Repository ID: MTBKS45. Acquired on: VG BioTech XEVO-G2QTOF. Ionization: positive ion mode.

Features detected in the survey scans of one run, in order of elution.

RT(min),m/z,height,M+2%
2.46,109.030,3.9e2,-
2.46,225.076,4.0e2,-
2.46,225.079,4.7e2,-
2.46,156.966,3.3e2,-
2.47,89.508,6.1e2,-
2.48,202.108,3.8e2,-
2.49,335.112,3.5e2,-
2.50,350.066,6.4e2,-
2.50,320.141,3.6e2,-
2.50,113.965,5.6e2,-
2.50,112.021,3.3e2,-
2.51,171.150,3.3e2,-
2.51,335.108,3.3e2,-
2.52,206.045,5.6e2,-
2.52,225.077,3.4e2,-
2.53,171.993,5.6e2,-
2.53,112.019,5.2e2,-
2.53,182.987,5.2e2,-
2.53,319.140,3.5e2,-
2.53,225.074,3.3e2,-
2.54,96.962,4.4e2,-
2.54,230.155,3.6e2,-
2.54,154.993,3.4e2,-
2.54,112.077,6.4e2,-
2.55,184.988,3.6e2,-
2.57,171.993,4.6e2,-
2.57,155.071,3.6e2,-
2.57,199.061,5.8e2,-
2.58,166.084,4.2e2,-
2.58,156.967,3.7e2,-
2.58,207.068,3.3e2,-
2.59,199.988,4.2e2,-
2.59,130.066,7.5e2,-
2.60,131.049,3.3e2,-
2.61,169.978,5.7e2,-
2.63,171.995,6.0e2,-
2.64,182.986,7.3e2,-
2.64,207.064,3.5e2,-
2.65,188.111,8.5e2,-
2.65,342.214,6.6e2,-
2.65,400.148,4.7e2,-
2.65,112.019,4.7e2,-
2.66,159.964,3.5e2,-
2.66,89.508,6.4e2,-
2.66,113.966,5.0e2,-
2.66,158.004,7.3e2,-
2.66,342.212,6.2e2,-
2.67,169.977,3.8e2,-
2.67,171.150,3.5e2,-
2.70,89.509,4.0e2,-
2.72,182.985,5.1e2,-
2.72,284.996,4.1e2,-
2.72,239.150,7.5e2,-
2.72,284.205,3.7e2,-
2.72,279.095,3.3e2,-
2.73,89.507,4.1e2,-
2.73,213.039,3.8e2,-
2.74,184.986,3.5e2,-
2.74,113.965,5.6e2,-
2.75,171.149,3.5e2,-
2.75,158.003,5.6e2,-
2.75,154.991,4.4e2,-
2.75,169.982,4.4e2,-
2.76,156.967,4.2e2,-
2.76,171.996,5.0e2,-
2.76,96.962,4.7e2,-
2.76,199.988,3.4e2,-
2.77,182.987,5.9e2,-
2.78,158.003,6.3e2,-
2.78,171.993,4.6e2,-
2.79,116.072,7.3e2,-
2.79,169.978,4.6e2,-
2.79,184.987,3.6e2,-
2.80,170.061,6.1e2,-
2.80,113.968,3.3e2,-
2.80,112.019,4.9e2,-
2.81,147.065,8.1e2,-
2.81,203.082,5.7e2,-
2.81,258.012,4.6e2,-
2.81,221.094,5.2e2,-
2.82,160.096,5.8e2,-
2.82,209.094,4.6e2,-
2.82,207.067,3.7e2,-
2.82,307.170,6.3e2,-
2.82,162.055,4.1e2,-
2.82,409.189,3.7e2,-
2.82,203.088,3.3e2,-
2.82,258.008,5.4e2,-
2.82,175.087,3.2e2,-
2.83,89.508,4.3e2,-
2.83,182.986,5.9e2,-
2.83,192.067,7.2e2,-
2.83,203.085,3.7e2,-
2.84,237.091,4.6e2,-
2.84,307.165,4.0e2,-
2.85,156.968,3.8e2,-
2.85,192.066,5.1e2,-
2.86,89.507,4.5e2,-
2.87,171.149,3.6e2,-
2.87,177.050,4.5e2,-
2.88,112.019,4.2e2,-
2.88,177.056,5.3e2,-
2.88,339.989,3.7e2,-
2.89,137.024,6.4e2,-
2.89,154.990,4.2e2,-
2.89,339.988,3.8e2,-
2.89,156.969,3.5e2,-
2.90,158.004,5.3e2,-
2.90,339.994,6.6e2,-
2.91,265.146,3.6e2,-
2.91,395.021,3.6e2,-
2.92,162.042,5.7e2,-
2.92,89.507,5.1e2,-
2.92,265.142,3.7e2,-
2.92,180.052,8.0e2,-
2.92,171.996,3.9e2,-
2.92,342.105,3.3e2,-
2.92,196.046,4.1e2,-
2.93,132.048,3.8e2,-
2.93,96.962,5.0e2,-
2.93,154.989,3.7e2,-
2.95,169.980,3.9e2,-
2.95,171.150,3.3e2,-
2.96,112.019,5.5e2,-
2.96,159.965,4.0e2,-
2.96,283.176,6.6e2,-
2.97,89.507,5.4e2,-
2.98,382.036,4.1e2,-
2.98,346.151,4.0e2,-
2.98,264.141,3.4e2,-
2.99,171.149,3.8e2,-
2.99,199.990,3.4e2,-
3.00,112.021,4.2e2,-
3.01,182.986,7.2e2,-
3.01,264.143,4.2e2,-
3.01,341.089,4.7e2,-
3.01,205.097,3.8e2,-
3.01,171.994,5.3e2,-
3.02,341.140,5.4e2,-
3.03,341.135,3.9e2,-
3.03,341.085,6.2e2,-
3.04,89.507,5.1e2,-
3.04,114.093,3.4e2,-
3.04,171.147,3.3e2,-
3.04,112.020,4.4e2,-
3.05,225.077,3.8e2,-
3.05,141.955,5.8e2,-
3.05,279.136,5.8e2,-
3.05,169.979,5.7e2,-
3.05,199.989,4.3e2,-
3.06,113.965,4.9e2,-
3.06,263.141,3.8e2,-
3.06,159.965,4.0e2,-
3.07,158.005,5.4e2,-
3.08,171.993,4.7e2,-
3.08,467.072,5.9e2,-
3.09,184.116,6.9e2,-
3.09,169.978,4.7e2,-
3.09,249.089,6.0e2,-
3.10,188.069,4.0e2,-
3.10,234.099,6.2e2,-
3.10,89.508,4.5e2,-
3.11,89.505,4.0e2,-
3.11,156.966,3.8e2,-
3.11,171.995,3.9e2,-
3.11,234.100,3.3e2,-
3.11,112.018,4.6e2,-
3.11,130.160,4.0e2,-
3.11,96.964,3.3e2,-
3.11,159.967,3.3e2,-
3.12,158.004,5.6e2,-
3.12,414.156,4.8e2,-
3.12,159.964,3.5e2,-
3.13,464.163,4.1e2,-
3.15,368.099,5.8e2,-
3.15,174.037,6.2e2,-
3.15,502.988,6.6e2,62
3.15,259.125,5.7e2,-
3.15,368.105,5.3e2,-
3.15,331.131,4.3e2,-
3.15,239.051,3.6e2,-
3.16,211.516,4.5e2,-
3.16,209.155,4.9e2,-
3.16,146.062,3.7e2,-
3.16,423.026,6.0e2,-
3.17,128.953,5.0e2,-
3.18,189.044,3.3e2,-
3.18,327.206,4.7e2,-
3.18,372.260,3.5e2,-
3.18,158.007,3.4e2,-
3.19,327.203,4.3e2,-
3.19,327.205,4.3e2,-
3.20,89.507,5.6e2,-
3.20,158.004,5.1e2,-
3.20,199.989,4.2e2,-
3.21,171.993,5.0e2,-
3.22,208.067,3.5e2,-
3.22,369.125,4.1e2,-
3.22,182.981,3.4e2,-
3.22,169.980,3.4e2,-
3.22,113.964,6.4e2,-
3.24,169.978,5.1e2,-
3.24,310.168,5.0e2,-
3.24,158.003,5.8e2,-
3.24,310.163,4.9e2,-
3.26,184.987,3.8e2,-
3.26,369.115,5.7e2,-
3.27,111.522,3.4e2,-
3.28,171.994,4.4e2,-
3.29,96.961,4.0e2,-
3.29,199.989,4.2e2,-
3.29,98.512,3.4e2,-
3.30,279.088,6.1e2,-
3.30,159.964,3.8e2,-
3.30,302.153,3.3e2,-
3.31,369.120,4.4e2,-
3.32,89.507,6.5e2,-
3.32,130.068,3.5e2,-
3.33,96.962,4.7e2,-
3.33,158.004,4.7e2,-
3.33,195.064,3.4e2,-
3.34,112.019,7.4e2,-
3.34,177.054,6.1e2,-
3.34,169.975,4.3e2,-
3.35,415.087,4.3e2,-
3.36,378.028,7.8e2,-
3.36,174.969,5.9e2,-
3.36,608.653,4.6e2,-
3.36,404.155,4.9e2,-
3.36,609.147,4.4e2,-
3.36,433.189,7.8e2,-
3.36,607.653,6.7e2,-
3.36,325.113,4.2e2,-
3.36,826.168,3.7e2,-
3.36,378.024,7.7e2,-
3.36,147.045,7.0e2,-
3.36,487.059,4.5e2,-
3.36,176.044,5.6e2,-
3.36,209.050,5.3e2,-
3.36,245.162,3.8e2,-
3.36,127.040,3.7e2,-
3.37,415.091,5.6e2,-
3.37,331.119,5.0e2,-
3.37,176.971,4.0e2,-
3.37,602.095,3.7e2,-
3.37,182.987,7.9e2,-
3.37,169.980,4.1e2,-
3.37,826.155,3.5e2,-
3.37,827.172,6.4e2,-
3.37,369.117,5.8e2,-
3.37,487.052,7.7e2,-
3.37,414.089,6.8e2,-
3.37,599.168,5.6e2,-
3.37,209.046,5.4e2,-
3.37,416.285,4.2e2,-
3.37,387.132,7.4e2,-
3.37,609.154,3.9e2,-
3.37,608.645,3.3e2,-
3.38,331.114,4.1e2,-
3.38,404.149,3.4e2,-
3.38,433.193,4.3e2,-
3.38,608.144,4.7e2,-
3.38,608.661,3.8e2,-
3.40,262.108,6.4e2,-
3.40,98.510,3.9e2,-
3.40,469.156,7.8e2,-
3.40,175.148,5.2e2,-
3.40,130.067,3.9e2,-
3.41,309.118,5.8e2,-
3.41,456.150,3.3e2,-
3.41,175.147,4.4e2,-
3.41,371.208,4.1e2,-
3.41,175.151,4.4e2,-
3.41,189.127,4.2e2,-
3.41,171.993,3.5e2,-
3.42,294.096,3.5e2,-
3.42,209.156,3.4e2,-
3.42,199.989,4.4e2,-
3.42,158.005,4.2e2,-
3.42,123.117,3.4e2,-
3.42,179.072,5.1e2,-
3.43,386.116,6.6e2,-
3.43,427.121,5.1e2,-
3.43,432.193,4.0e2,-
3.43,386.127,5.6e2,-
3.43,193.127,5.7e2,-
3.43,171.996,4.6e2,-
3.44,225.148,4.4e2,-
3.44,154.992,4.1e2,-
3.44,189.128,5.9e2,-
3.45,227.153,5.2e2,-
3.45,158.003,4.8e2,-
3.45,355.120,4.7e2,-
3.45,167.071,4.2e2,-
3.45,171.149,3.3e2,-
3.45,175.074,3.8e2,-
3.45,355.116,3.8e2,-
3.46,425.081,5.2e2,-
3.47,433.187,4.0e2,-
3.47,154.990,4.6e2,-
3.47,158.003,6.6e2,-
3.47,386.123,5.0e2,-
3.48,425.088,5.9e2,-
3.48,207.140,4.7e2,-
3.48,441.050,4.2e2,-
3.48,404.158,6.8e2,-
3.48,386.117,4.4e2,-
3.48,409.115,7.2e2,-
3.48,175.040,7.6e2,-
3.48,89.509,5.7e2,-
3.49,433.191,5.6e2,-
3.49,440.036,6.3e2,-
3.50,199.988,3.6e2,-
3.50,208.061,3.7e2,-
3.50,159.964,3.5e2,-
3.51,154.990,4.0e2,-
3.51,386.123,3.9e2,-
3.51,355.119,6.0e2,-
3.52,89.507,4.4e2,-
3.52,177.055,4.2e2,-
3.52,175.039,3.2e2,-
3.52,113.964,5.6e2,-
3.52,189.127,6.6e2,-
3.53,171.993,4.2e2,-
3.53,171.147,3.5e2,-
3.53,177.054,3.5e2,-
3.53,409.180,3.7e2,-
3.53,149.098,5.9e2,-
3.53,311.124,4.3e2,-
3.53,425.160,4.7e2,-
3.54,135.118,3.8e2,-
3.54,163.113,5.8e2,-
3.54,409.185,4.8e2,-
3.54,387.203,4.0e2,-
3.54,441.118,3.4e2,-
3.54,433.260,4.8e2,-
3.54,425.154,3.5e2,-
3.54,149.096,6.4e2,-
3.54,161.133,4.3e2,-
3.55,189.130,5.2e2,-
3.55,96.963,4.9e2,-
3.56,440.119,3.6e2,-
3.56,169.979,5.2e2,-
3.56,199.992,5.2e2,-
3.57,432.270,4.7e2,-
3.57,171.993,4.9e2,-
3.58,452.034,3.8e2,-
3.58,182.985,6.6e2,-
3.58,177.081,4.8e2,-
3.58,177.078,7.4e2,-
3.59,398.115,3.9e2,-
3.59,96.960,3.4e2,-
3.59,161.080,5.9e2,-
3.59,533.000,3.3e2,-
3.59,89.507,5.5e2,-
3.60,219.061,3.8e2,-
3.60,175.150,3.3e2,-
3.60,113.962,3.9e2,-
3.61,169.979,4.9e2,-
3.61,154.992,3.8e2,-
3.62,156.964,3.3e2,-
3.62,182.987,6.1e2,-
3.62,399.126,5.0e2,-
3.63,225.074,3.8e2,-
3.63,184.985,3.3e2,-
3.63,171.994,5.4e2,-
3.64,399.118,4.2e2,-
3.64,215.074,3.6e2,-
3.64,89.506,5.2e2,-
3.67,173.133,4.2e2,-
3.67,326.060,4.7e2,-
3.67,111.984,3.7e2,-
3.67,191.033,3.4e2,-
3.68,133.103,3.8e2,-
3.68,159.965,4.6e2,-
3.68,326.066,4.1e2,-
3.69,89.507,5.8e2,-
3.69,169.980,4.1e2,-
3.69,199.990,4.6e2,-
3.69,443.298,7.6e2,-
3.69,476.300,3.7e2,-
3.70,96.961,4.1e2,-
3.70,218.102,6.0e2,-
3.71,191.146,3.9e2,-
3.72,154.991,4.0e2,-
3.72,113.964,6.5e2,-
3.72,162.056,4.1e2,-
3.73,367.103,4.0e2,-
3.73,159.965,4.3e2,-
3.73,169.978,6.0e2,-
3.74,325.059,3.5e2,-
3.75,325.052,3.5e2,-
3.76,130.066,4.1e2,-
3.76,417.071,4.8e2,-
3.76,340.162,6.3e2,-
3.77,207.063,4.0e2,-
3.77,361.089,4.3e2,-
3.77,199.991,3.9e2,-
3.77,112.017,3.6e2,-
3.77,207.140,3.5e2,-
